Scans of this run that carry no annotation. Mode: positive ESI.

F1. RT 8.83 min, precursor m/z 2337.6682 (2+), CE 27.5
-----
(782.569, 100)
(804.555, 49)
(783.576, 33)
(621.489, 28)
(745.483, 22)
(1564.117, 19)
(805.560, 16)
(1565.107, 15)
(2659.383, 11)
(3749.583, 11)
(4315.056, 11)
(1851.193, 10)
(508.006, 9)
(534.829, 8)
(512.972, 8)
(365.880, 8)
(396.266, 8)
(398.107, 7)
(346.010, 7)
(323.884, 7)
-----

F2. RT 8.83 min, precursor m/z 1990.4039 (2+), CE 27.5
-----
(804.554, 100)
(621.488, 92)
(745.481, 66)
(805.564, 35)
(622.492, 22)
(647.505, 20)
(830.573, 19)
(746.487, 17)
(771.492, 10)
(1586.112, 9)
(769.477, 9)
(599.496, 8)
(806.569, 8)
(369.360, 6)
(313.274, 6)
-----

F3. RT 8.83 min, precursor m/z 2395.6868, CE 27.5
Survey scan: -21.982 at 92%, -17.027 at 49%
-----
(621.491, 100)
(622.490, 59)
(184.074, 56)
(804.556, 39)
(745.483, 34)
(746.487, 33)
(805.566, 30)
(647.504, 25)
(671.504, 17)
(198.088, 16)
(514.203, 15)
(623.498, 15)
(747.483, 14)
(440.252, 12)
(297.370, 12)
(547.982, 11)
(383.362, 11)
(376.931, 10)
(324.027, 9)
(168.339, 8)
(186.931, 7)
-----

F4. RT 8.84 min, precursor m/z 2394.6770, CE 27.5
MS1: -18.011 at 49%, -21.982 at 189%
-----
(621.488, 100)
(745.481, 42)
(804.562, 38)
(622.493, 33)
(184.074, 28)
(746.487, 25)
(647.502, 17)
(805.569, 14)
(1730.001, 11)
(1652.850, 11)
(1909.489, 10)
(812.891, 10)
(500.367, 9)
(671.249, 9)
(379.803, 8)
(198.089, 7)
(265.872, 7)
(335.522, 7)
(276.015, 6)
(243.823, 6)
(230.323, 6)
(224.198, 6)
-----

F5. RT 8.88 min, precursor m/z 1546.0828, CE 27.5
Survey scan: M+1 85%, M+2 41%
-----
(184.074, 100)
(621.487, 10)
(745.481, 4)
(782.568, 4)
(125.000, 3)
-----

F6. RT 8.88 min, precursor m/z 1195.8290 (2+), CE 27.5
-----
(621.487, 100)
(745.480, 44)
(804.555, 38)
(622.490, 28)
(805.559, 17)
(746.483, 16)
(599.508, 7)
(313.275, 5)
-----

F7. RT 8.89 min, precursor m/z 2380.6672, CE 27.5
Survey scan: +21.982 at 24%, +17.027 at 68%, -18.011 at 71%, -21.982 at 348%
-----
(621.489, 100)
(184.074, 83)
(745.479, 53)
(804.554, 48)
(198.089, 22)
(647.505, 19)
(622.493, 16)
(805.570, 13)
(526.333, 11)
(746.490, 11)
(599.509, 11)
(1184.397, 10)
(930.452, 9)
(1611.061, 9)
(806.564, 9)
(602.549, 9)
(313.275, 8)
(819.378, 8)
(1195.393, 8)
(962.379, 8)
(376.669, 7)
(478.332, 7)
(178.742, 5)
-----

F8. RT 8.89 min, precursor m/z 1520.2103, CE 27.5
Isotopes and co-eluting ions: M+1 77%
-----
(184.074, 100)
(376.902, 6)
(175.623, 5)
-----

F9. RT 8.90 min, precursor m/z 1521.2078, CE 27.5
-----
(184.074, 100)
(811.206, 6)
(924.458, 6)
(685.546, 6)
(952.535, 5)
(650.632, 5)
(222.432, 5)
(163.443, 4)
(200.957, 4)
(146.019, 4)
(134.926, 4)
(164.054, 4)
(126.370, 4)
-----

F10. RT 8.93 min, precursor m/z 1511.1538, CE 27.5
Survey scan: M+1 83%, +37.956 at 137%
-----
(184.074, 100)
(397.405, 6)
(125.566, 6)
(154.555, 6)
(204.131, 5)
-----

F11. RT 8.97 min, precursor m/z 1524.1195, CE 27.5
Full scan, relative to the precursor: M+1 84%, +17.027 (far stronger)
-----
(184.074, 100)
(125.000, 3)
-----

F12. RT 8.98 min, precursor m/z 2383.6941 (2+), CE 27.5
-----
(621.488, 100)
(804.554, 98)
(647.502, 71)
(745.482, 68)
(830.570, 64)
(805.560, 54)
(780.555, 47)
(771.496, 46)
(622.491, 39)
(648.505, 30)
(831.571, 29)
(721.478, 28)
(597.487, 27)
(746.484, 22)
(772.491, 21)
(781.558, 16)
(806.563, 11)
(782.572, 9)
(599.508, 9)
(722.486, 8)
(598.490, 7)
(747.492, 7)
(575.505, 6)
(3051.401, 6)
(2810.643, 6)
(1612.151, 5)
(3231.799, 5)
(647.602, 5)
-----

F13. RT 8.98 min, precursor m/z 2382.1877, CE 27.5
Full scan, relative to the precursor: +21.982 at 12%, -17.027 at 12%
-----
(621.487, 100)
(184.074, 71)
(804.556, 51)
(647.503, 45)
(745.481, 43)
(622.490, 28)
(830.566, 25)
(780.555, 20)
(597.490, 19)
(771.496, 19)
(805.563, 17)
(198.089, 16)
(648.510, 13)
(746.487, 13)
(721.483, 10)
(772.494, 10)
(507.929, 10)
(599.503, 8)
(526.327, 8)
(769.481, 7)
(852.973, 7)
(1633.694, 7)
(831.575, 6)
(733.463, 6)
(438.307, 6)
(452.218, 6)
(424.011, 5)
(289.973, 5)
-----

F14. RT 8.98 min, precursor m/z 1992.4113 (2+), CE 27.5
-----
(621.488, 100)
(647.503, 92)
(804.553, 84)
(830.569, 75)
(745.481, 72)
(771.497, 49)
(622.488, 46)
(780.552, 43)
(805.560, 42)
(648.506, 33)
(746.484, 30)
(831.571, 29)
(597.486, 27)
(772.497, 25)
(721.479, 25)
(781.556, 14)
(599.504, 10)
(623.492, 9)
(722.486, 9)
(832.575, 9)
(806.565, 9)
(625.523, 8)
(598.491, 7)
(782.570, 7)
(649.507, 7)
(747.490, 7)
(313.273, 7)
(2155.596, 6)
-----

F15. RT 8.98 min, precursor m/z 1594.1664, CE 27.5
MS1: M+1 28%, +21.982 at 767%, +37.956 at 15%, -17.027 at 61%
-----
(184.074, 100)
(185.078, 17)
(186.078, 9)
(526.329, 5)
(198.089, 5)
(478.330, 4)
(502.334, 3)
(125.000, 3)
-----

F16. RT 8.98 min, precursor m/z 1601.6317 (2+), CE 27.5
-----
(647.503, 100)
(621.486, 64)
(830.568, 59)
(771.493, 54)
(648.508, 46)
(780.555, 41)
(804.554, 37)
(622.494, 37)
(597.491, 28)
(721.482, 28)
(831.578, 27)
(745.486, 27)
(746.486, 24)
(772.501, 20)
(782.574, 20)
(781.561, 18)
(1401.565, 16)
(2900.635, 14)
(842.541, 13)
(808.588, 13)
(1228.332, 11)
(612.491, 11)
(639.445, 11)
(771.370, 10)
(489.253, 10)
(497.312, 10)
(356.380, 10)
(421.715, 9)
-----

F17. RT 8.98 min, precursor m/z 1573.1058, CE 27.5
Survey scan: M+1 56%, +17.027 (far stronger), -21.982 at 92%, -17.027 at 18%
-----
(184.074, 100)
(647.500, 5)
(185.077, 5)
(146.982, 4)
(1279.844, 4)
(984.467, 4)
(1178.135, 3)
-----

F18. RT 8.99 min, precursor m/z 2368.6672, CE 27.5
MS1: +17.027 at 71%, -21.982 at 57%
-----
(184.074, 100)
(621.489, 65)
(597.488, 38)
(745.479, 29)
(804.553, 25)
(198.089, 25)
(647.508, 24)
(622.492, 23)
(721.484, 18)
(780.555, 17)
(598.492, 16)
(478.335, 15)
(830.574, 14)
(805.561, 14)
(1363.039, 13)
(1956.229, 12)
(1251.269, 11)
(367.806, 10)
(502.453, 9)
(494.975, 9)
(369.024, 9)
(335.057, 8)
-----

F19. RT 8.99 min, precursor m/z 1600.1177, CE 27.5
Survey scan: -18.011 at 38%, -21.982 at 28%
-----
(184.074, 100)
(647.507, 20)
(146.982, 20)
(621.490, 17)
(771.503, 12)
(794.401, 10)
(507.816, 9)
(745.477, 9)
(597.485, 9)
(507.895, 9)
(722.046, 8)
(370.194, 7)
(185.079, 6)
(299.027, 6)
(181.867, 5)
(185.095, 5)
(119.601, 4)
-----

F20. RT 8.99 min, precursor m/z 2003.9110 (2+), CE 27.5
-----
(647.502, 100)
(804.557, 78)
(830.570, 74)
(771.498, 48)
(621.489, 42)
(780.552, 39)
(745.488, 38)
(3704.569, 37)
(648.508, 34)
(1059.324, 33)
(1542.157, 28)
(772.498, 27)
(597.488, 26)
(1144.252, 24)
(460.826, 22)
(444.517, 22)
(511.192, 21)
(372.905, 20)
-----

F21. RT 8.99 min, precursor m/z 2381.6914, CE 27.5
-----
(184.074, 100)
(647.511, 40)
(621.490, 40)
(597.491, 34)
(804.552, 30)
(771.502, 29)
(780.561, 29)
(721.484, 26)
(849.290, 25)
(727.208, 20)
(494.647, 20)
(598.496, 19)
(507.876, 18)
(198.090, 17)
(743.992, 16)
(216.735, 14)
(314.514, 14)
(254.110, 14)
(205.844, 11)
-----

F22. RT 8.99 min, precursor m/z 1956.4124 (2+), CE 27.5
-----
(780.553, 100)
(597.488, 88)
(721.481, 72)
(781.558, 64)
(621.487, 58)
(804.554, 50)
(647.503, 44)
(782.567, 43)
(598.491, 42)
(722.483, 40)
(745.480, 35)
(830.567, 32)
(622.493, 30)
(771.495, 30)
(805.558, 29)
(648.504, 25)
(758.576, 23)
(746.481, 21)
(831.580, 20)
(575.506, 20)
(808.584, 20)
(599.500, 14)
(783.579, 13)
(772.506, 13)
(806.563, 9)
(723.488, 9)
(759.579, 9)
(747.485, 7)
-----

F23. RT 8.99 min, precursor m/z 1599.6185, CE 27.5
-----
(184.074, 100)
(621.487, 13)
(1561.287, 11)
(416.329, 8)
(560.585, 8)
(185.077, 8)
(160.610, 5)
-----

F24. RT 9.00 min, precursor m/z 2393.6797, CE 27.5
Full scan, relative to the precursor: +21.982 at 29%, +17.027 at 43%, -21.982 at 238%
-----
(184.074, 100)
(2202.369, 84)
(621.492, 74)
(2244.366, 73)
(1503.275, 71)
(1457.395, 69)
(1098.465, 64)
(812.767, 62)
(562.376, 61)
(507.429, 59)
(481.809, 59)
(321.848, 45)
(257.083, 42)
-----

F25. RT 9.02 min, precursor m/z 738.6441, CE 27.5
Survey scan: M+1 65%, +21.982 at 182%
-----
(184.074, 100)
(86.097, 4)
(91.949, 4)
-----

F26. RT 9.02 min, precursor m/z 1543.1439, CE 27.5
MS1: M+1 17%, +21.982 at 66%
-----
(184.074, 100)
(185.078, 14)
(186.078, 4)
(125.000, 3)
-----

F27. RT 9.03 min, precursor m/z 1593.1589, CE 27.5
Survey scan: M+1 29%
-----
(184.074, 100)
(185.078, 11)
-----

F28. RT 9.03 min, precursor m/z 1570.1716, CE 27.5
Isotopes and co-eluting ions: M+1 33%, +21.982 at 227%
-----
(184.074, 100)
(185.078, 18)
(186.078, 9)
(125.000, 3)
-----

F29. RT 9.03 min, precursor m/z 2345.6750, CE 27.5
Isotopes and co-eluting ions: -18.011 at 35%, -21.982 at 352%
-----
(184.074, 100)
(780.556, 58)
(721.479, 47)
(597.488, 45)
(647.506, 32)
(621.484, 26)
(737.571, 20)
(1392.368, 19)
(575.507, 17)
(198.088, 16)
(426.940, 15)
(184.902, 12)
(208.860, 12)
(176.717, 11)
-----

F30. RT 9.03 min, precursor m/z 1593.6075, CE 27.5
-----
(184.074, 100)
(185.077, 10)
-----

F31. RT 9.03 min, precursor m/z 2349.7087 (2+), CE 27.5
-----
(780.559, 100)
(597.495, 89)
(758.573, 66)
(781.560, 62)
(808.594, 62)
(759.580, 51)
(3282.046, 49)
(782.567, 48)
(4094.501, 46)
(830.574, 46)
(783.562, 44)
(721.473, 39)
(1052.477, 39)
(1037.344, 39)
(737.443, 38)
(831.576, 36)
(771.503, 35)
(1052.238, 33)
(508.064, 33)
(530.363, 33)
(575.503, 30)
(569.435, 30)
-----

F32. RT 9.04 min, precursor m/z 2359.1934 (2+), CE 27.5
-----
(780.556, 100)
(2142.712, 83)
(781.559, 76)
(2147.520, 74)
(4131.042, 70)
(1348.887, 65)
(877.203, 60)
(721.475, 58)
(745.993, 57)
-----

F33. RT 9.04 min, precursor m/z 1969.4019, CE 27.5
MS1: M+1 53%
-----
(184.074, 100)
(597.489, 44)
(647.507, 33)
(146.982, 19)
(432.508, 19)
(428.700, 18)
(595.125, 17)
(259.413, 14)
(219.855, 13)
(161.588, 12)
-----

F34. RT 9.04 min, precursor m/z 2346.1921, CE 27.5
-----
(597.486, 100)
(184.074, 97)
(721.485, 81)
(780.557, 73)
(647.504, 66)
(830.581, 45)
(771.503, 44)
(575.506, 28)
(960.232, 25)
(622.489, 25)
(265.324, 24)
(781.560, 24)
(621.485, 24)
(616.505, 24)
(814.447, 23)
(722.487, 23)
(253.416, 21)
-----

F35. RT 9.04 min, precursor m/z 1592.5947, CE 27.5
-----
(184.074, 100)
(185.078, 6)
(125.000, 3)
-----

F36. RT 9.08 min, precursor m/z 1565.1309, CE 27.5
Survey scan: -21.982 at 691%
-----
(184.074, 100)
(185.078, 5)
(146.982, 3)
-----

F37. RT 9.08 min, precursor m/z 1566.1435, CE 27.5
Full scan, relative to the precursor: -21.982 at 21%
-----
(184.074, 100)
-----

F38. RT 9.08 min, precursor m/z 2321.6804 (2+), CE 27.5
-----
(780.554, 100)
(597.488, 74)
(721.480, 54)
(781.557, 30)
(830.571, 14)
(575.508, 14)
(647.504, 13)
(598.495, 12)
(804.555, 11)
(722.486, 11)
(771.498, 8)
(782.560, 7)
(1538.128, 7)
(758.570, 6)
(1836.538, 6)
(2892.818, 5)
(772.598, 5)
(745.488, 5)
(746.486, 5)
(599.495, 5)
(1920.306, 4)
(465.035, 4)
(664.402, 3)
(322.897, 3)
-----

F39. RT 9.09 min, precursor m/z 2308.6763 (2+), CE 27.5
-----
(780.555, 100)
(721.479, 57)
(597.487, 48)
(781.553, 19)
(621.490, 15)
(804.555, 13)
(575.507, 13)
(722.486, 12)
(745.486, 12)
(598.491, 11)
(758.572, 10)
(507.928, 8)
(3198.131, 6)
(1538.115, 6)
(1563.090, 5)
(3358.990, 5)
(3787.615, 5)
(502.331, 5)
(1349.954, 5)
(1735.090, 5)
(759.577, 5)
(1599.174, 5)
(576.508, 5)
(782.563, 4)
(341.413, 4)
(711.203, 4)
(440.915, 4)
(433.202, 4)
-----

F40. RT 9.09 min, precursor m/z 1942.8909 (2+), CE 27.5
-----
(780.555, 100)
(597.487, 71)
(721.481, 58)
(781.556, 29)
(598.489, 24)
(647.502, 22)
(830.570, 19)
(575.507, 17)
(722.484, 17)
(771.499, 15)
(648.508, 9)
(831.573, 8)
(780.693, 7)
(3578.688, 7)
(3149.805, 7)
(745.481, 7)
(1600.669, 7)
(507.944, 6)
(782.555, 6)
(1719.296, 6)
(1516.126, 6)
(945.159, 5)
(576.514, 5)
(342.256, 4)
-----

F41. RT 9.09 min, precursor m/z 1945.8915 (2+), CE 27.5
-----
(575.504, 100)
(758.578, 74)
(780.561, 60)
(1187.310, 58)
(759.573, 54)
(502.331, 53)
(1187.827, 51)
(598.495, 41)
(1740.038, 40)
(576.508, 39)
(3684.515, 37)
(1186.823, 36)
(722.487, 33)
(478.334, 32)
(781.565, 32)
(597.490, 30)
(618.323, 29)
(782.578, 27)
(457.035, 24)
(308.837, 19)
(332.804, 19)
-----

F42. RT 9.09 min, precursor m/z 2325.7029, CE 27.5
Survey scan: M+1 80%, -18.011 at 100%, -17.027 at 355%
-----
(184.074, 100)
(758.576, 7)
(185.077, 7)
(198.090, 4)
(598.492, 4)
(597.490, 4)
-----

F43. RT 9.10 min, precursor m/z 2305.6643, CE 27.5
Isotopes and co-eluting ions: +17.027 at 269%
-----
(184.074, 100)
(780.557, 37)
(597.488, 36)
(721.485, 24)
(575.509, 23)
(198.090, 23)
(478.333, 22)
(502.328, 21)
(781.556, 18)
(1931.627, 18)
(598.493, 16)
(2270.627, 15)
(722.485, 15)
(495.519, 13)
(437.741, 12)
(338.235, 12)
(737.447, 11)
(491.538, 11)
(479.545, 11)
(210.068, 9)
(269.613, 9)
(206.853, 9)
-----

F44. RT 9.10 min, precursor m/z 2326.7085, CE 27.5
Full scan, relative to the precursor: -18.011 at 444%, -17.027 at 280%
-----
(184.074, 100)
(185.078, 7)
(1268.583, 5)
(1444.300, 4)
(721.479, 4)
(758.578, 4)
(373.153, 4)
(434.204, 3)
(326.887, 3)
(350.824, 3)
(198.090, 3)
-----

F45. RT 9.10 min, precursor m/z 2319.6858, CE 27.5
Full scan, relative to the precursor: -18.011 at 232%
-----
(184.074, 100)
(198.090, 44)
(502.331, 43)
(597.489, 40)
(721.486, 36)
(780.557, 32)
(478.331, 23)
(159.384, 14)
(212.265, 14)
(185.614, 13)
-----

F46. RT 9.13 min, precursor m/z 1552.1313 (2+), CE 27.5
-----
(597.488, 100)
(780.553, 95)
(721.481, 68)
(781.556, 48)
(598.491, 41)
(806.567, 30)
(623.502, 30)
(722.485, 29)
(575.505, 28)
(747.492, 20)
(807.573, 15)
(624.507, 11)
(782.563, 11)
(576.510, 10)
(748.507, 8)
(601.513, 6)
(2840.698, 6)
(621.486, 6)
(1375.921, 6)
(622.493, 6)
(1995.500, 5)
(944.472, 4)
(723.486, 4)
-----

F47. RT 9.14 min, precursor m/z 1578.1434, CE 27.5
-----
(184.074, 100)
(1451.487, 4)
(1053.952, 4)
(125.000, 3)
(883.528, 3)
-----

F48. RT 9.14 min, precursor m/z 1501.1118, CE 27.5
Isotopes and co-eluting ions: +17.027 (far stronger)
-----
(184.074, 100)
(124.999, 5)
(185.077, 4)
(1155.507, 4)
(108.092, 4)
(1164.187, 4)
(149.310, 4)
(362.499, 3)
(164.743, 3)
(196.695, 3)
(167.482, 3)
(145.460, 3)
-----

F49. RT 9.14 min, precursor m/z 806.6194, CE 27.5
-----
(184.074, 100)
(146.982, 8)
(86.097, 8)
(623.502, 4)
-----

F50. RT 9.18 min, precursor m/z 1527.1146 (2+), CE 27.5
-----
(780.552, 100)
(502.331, 90)
(597.486, 78)
(721.480, 69)
(781.554, 50)
(758.573, 47)
(478.331, 38)
(1148.840, 36)
(575.506, 33)
(598.490, 31)
(722.482, 24)
(759.572, 23)
(503.335, 21)
(1149.338, 14)
(772.588, 11)
(576.512, 10)
(1020.729, 10)
(782.558, 9)
(1148.339, 9)
(479.334, 7)
(1539.107, 7)
(1538.093, 7)
(1036.781, 6)
(1517.138, 6)
(1021.215, 5)
(2863.096, 5)
(804.543, 5)
(773.597, 5)
-----

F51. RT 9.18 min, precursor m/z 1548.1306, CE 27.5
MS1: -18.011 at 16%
-----
(184.074, 100)
(185.077, 5)
-----

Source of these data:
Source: Mus musculus
Acquired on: Thermo Q Exactive Orbitrap
Medium: control diet
Treatment: dimethyl fumarate
Material: blood plasma
Sample: diet: ctrl; chromatography: Reversed phase; Thermo Acclaim C30 (150 x 2.1mm,3um); sample source: Plasma
Title: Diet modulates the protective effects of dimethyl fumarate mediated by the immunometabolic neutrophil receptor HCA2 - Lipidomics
